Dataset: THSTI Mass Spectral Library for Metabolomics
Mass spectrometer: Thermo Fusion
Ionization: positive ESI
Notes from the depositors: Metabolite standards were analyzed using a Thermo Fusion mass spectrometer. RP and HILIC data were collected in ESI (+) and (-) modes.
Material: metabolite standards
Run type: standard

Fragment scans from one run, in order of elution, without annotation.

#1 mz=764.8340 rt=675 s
90.9775 212
220.9349 355
288.9225 999
350.8966 40

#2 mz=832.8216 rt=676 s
71.0695 43
90.0362 41
90.9773 88
96.8936 40
117.9348 45
186.1803 50
220.9363 252
226.9540 52
288.9224 999
303.7696 49
422.3829 43
541.4692 47
571.6805 54
589.5286 47

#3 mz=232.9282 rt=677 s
57.3240 61
61.4461 59
62.6949 66
66.3802 66
84.9605 511
110.7315 66
142.7159 77
149.1765 62
155.3738 69
164.5186 67
172.3105 65
173.5172 581
173.5268 999
191.2998 64

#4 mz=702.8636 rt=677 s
90.9769 454
158.9644 621
220.9362 64
226.9519 999
288.9241 64
350.8948 64
400.2136 47
499.1935 51
572.3366 52
623.9983 57
639.1361 50

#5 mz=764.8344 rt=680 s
90.9770 277
158.9654 61
220.9346 385
226.9529 70
288.9221 999
306.9192 43
632.3002 41

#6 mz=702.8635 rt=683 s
74.8744 55
90.9769 408
108.1136 72
147.9372 62
158.9645 508
197.0355 54
220.9363 99
226.9518 999
288.9235 107
434.4175 66
500.1768 63
617.1292 67

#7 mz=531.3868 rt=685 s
59.0426 38
59.0442 7
90.9775 8
297.6986 5
305.2584 6
386.1342 6
531.3875 999

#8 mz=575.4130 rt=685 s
56.9004 6
63.9344 39
90.9774 9
151.8212 6
293.1434 11
365.0605 6
423.8538 7
431.9996 7
469.6638 7
575.4138 999

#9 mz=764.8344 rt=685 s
90.9775 194
95.0489 44
129.9181 41
130.0288 43
158.9651 74
196.2306 45
220.9348 406
280.0851 53
288.9221 999
373.9096 49
378.3858 44
386.4243 47

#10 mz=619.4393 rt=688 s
50.0777 13
90.9774 20
92.0097 13
99.0836 13
220.9368 53
224.0201 16
270.0711 14
278.8945 14
288.9238 25
326.7468 16
386.7474 14
543.8569 18
615.7812 16
619.4401 999

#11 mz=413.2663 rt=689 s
52.9474 168
54.0193 168
173.1540 173
179.0317 185
202.2229 158
214.9188 172
285.1757 339
321.2133 999
339.2221 382
399.1569 372

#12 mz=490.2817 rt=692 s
50.9610 246
74.0867 228
90.9775 999
106.8962 244
134.8862 231
158.9649 327
258.9258 261
360.3256 318
386.4369 309
386.4672 347

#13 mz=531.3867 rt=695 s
58.0059 16
58.9961 17
59.0428 21
90.9771 19
98.0208 19
113.0511 20
386.1764 17
487.4878 22
518.7892 21
528.1411 22
531.3873 999

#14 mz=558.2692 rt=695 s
90.9769 999
198.9154 54
220.9360 112
244.0013 51
292.9295 46
334.7666 55
525.0753 58

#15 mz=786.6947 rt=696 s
71.8859 64
135.0186 58
228.7570 59
288.9251 73
309.2063 70
320.9442 63
384.3855 57
386.4670 75
449.3600 999
450.3671 90
530.4269 61
599.5674 73
607.8219 86
630.8435 66

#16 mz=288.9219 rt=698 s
90.9775 999
173.5161 180
173.5255 634

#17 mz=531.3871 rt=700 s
87.0122 59
167.0839 59
180.0467 63
189.7810 61
214.0671 66
230.7797 64
315.9857 69
382.0946 73
514.2337 78
531.3873 999

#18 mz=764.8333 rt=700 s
76.1060 115
90.9773 353
118.9366 120
158.9651 186
174.0930 116
210.2587 130
220.9362 224
288.9221 999
357.1486 415
397.1613 113
404.7042 137
522.9271 124
551.7217 120
569.6948 152

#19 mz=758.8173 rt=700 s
90.9773 379
118.8551 185
220.9365 225
225.9936 189
288.9246 747
310.7123 188
350.8952 999
357.1500 430
386.1409 186
386.2436 269
401.7681 193
418.8829 204
518.0886 201
546.8221 194

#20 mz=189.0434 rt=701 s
84.9605 999
92.9503 55
102.9709 49
130.1551 45

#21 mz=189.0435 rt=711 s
60.0151 46
61.9096 43
84.9600 999
102.9711 44

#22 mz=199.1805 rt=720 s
53.0616 241
75.9520 223
104.9491 999
106.9646 446

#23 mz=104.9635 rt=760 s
59.0336 48
65.0152 61
81.0007 61
90.9484 94
91.0582 999
93.0374 78
95.0167 129
95.0499 59
96.9960 114

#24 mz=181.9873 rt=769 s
84.9605 999
90.9480 711
91.9563 288
101.9402 42
102.9485 93
102.9709 51
105.9356 61
105.9719 74
108.9594 59
153.1769 41
157.8731 43
162.0123 47

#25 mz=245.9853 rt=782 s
62.9487 104
68.9520 98
79.0746 80
80.0589 86
91.0295 92
99.8829 90
121.9992 91
169.9331 999
170.8199 102
175.2167 100
186.9367 153
213.1095 98

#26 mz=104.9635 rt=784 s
63.0715 56
79.0216 62
90.9483 100
91.0576 999
95.0499 113

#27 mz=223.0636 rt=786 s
101.0697 809
109.0574 844
111.9730 788
209.0136 999
219.1979 889

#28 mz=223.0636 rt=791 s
146.9852 937
153.0082 873
183.9095 971
212.1106 999

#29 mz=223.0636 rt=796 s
51.0470 965
90.0641 999
165.1225 918
174.9284 908

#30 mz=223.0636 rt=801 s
76.9459 844
123.9175 897
125.9795 875
194.9024 999

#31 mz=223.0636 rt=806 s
51.3275 135
53.1504 126
67.1127 130
76.5762 115
88.1927 134
99.6610 136
107.0936 120
110.2222 114
163.6170 122
165.7304 120
173.5209 999
179.6638 140
200.9660 138
209.0130 218

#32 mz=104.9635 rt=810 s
81.0010 160
90.9486 136
91.0582 999
93.0375 144
95.0168 193
95.0499 118
96.9961 160

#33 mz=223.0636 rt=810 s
51.8712 171
56.4616 165
73.8578 197
92.8434 165
95.9293 195
98.9261 178
127.3814 164
143.1700 255
173.5186 999
173.5278 580

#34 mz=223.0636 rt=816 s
53.5694 149
57.3957 159
63.0384 155
72.6150 173
78.5640 209
79.1641 148
108.4517 161
158.6956 185
173.5180 999
173.5274 912
192.4711 172
209.0130 177
209.4468 166

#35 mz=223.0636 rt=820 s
85.0243 547
117.8565 534
149.1298 706
151.0210 667
183.0187 582
209.0127 999

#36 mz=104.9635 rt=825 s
81.0010 205
90.9485 190
91.0582 999
93.0373 54
95.0162 237
95.0498 57
96.9961 179

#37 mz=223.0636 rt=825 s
59.2472 100
59.5723 107
64.4789 97
79.3888 104
86.6480 114
110.5713 102
127.3691 94
138.5222 131
145.6025 104
160.9587 97
172.6688 107
173.5230 999
203.2579 100
209.0133 167

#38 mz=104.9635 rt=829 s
81.0010 145
90.9485 188
91.0582 999
93.0375 67
95.0137 44
95.0168 182
95.0501 48
96.9961 215

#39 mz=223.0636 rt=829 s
57.1995 101
59.2291 87
61.7974 82
65.6333 83
70.4411 84
78.1668 90
102.7998 85
107.7819 121
145.3026 102
173.5212 999
175.2845 88
193.9983 83
209.0125 140

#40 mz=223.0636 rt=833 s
54.0910 199
56.7969 185
57.3225 186
61.8548 209
62.1935 178
62.2687 205
66.2650 182
85.1594 188
111.4635 194
119.2842 184
169.9347 181
170.6967 177
173.5213 999
209.0131 369

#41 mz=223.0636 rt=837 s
53.8995 251
71.9660 226
119.0503 260
178.1846 239
186.0397 289
203.9833 248
209.0129 999

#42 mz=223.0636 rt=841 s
56.9162 297
73.9322 287
112.8781 383
198.0113 340
209.0127 999
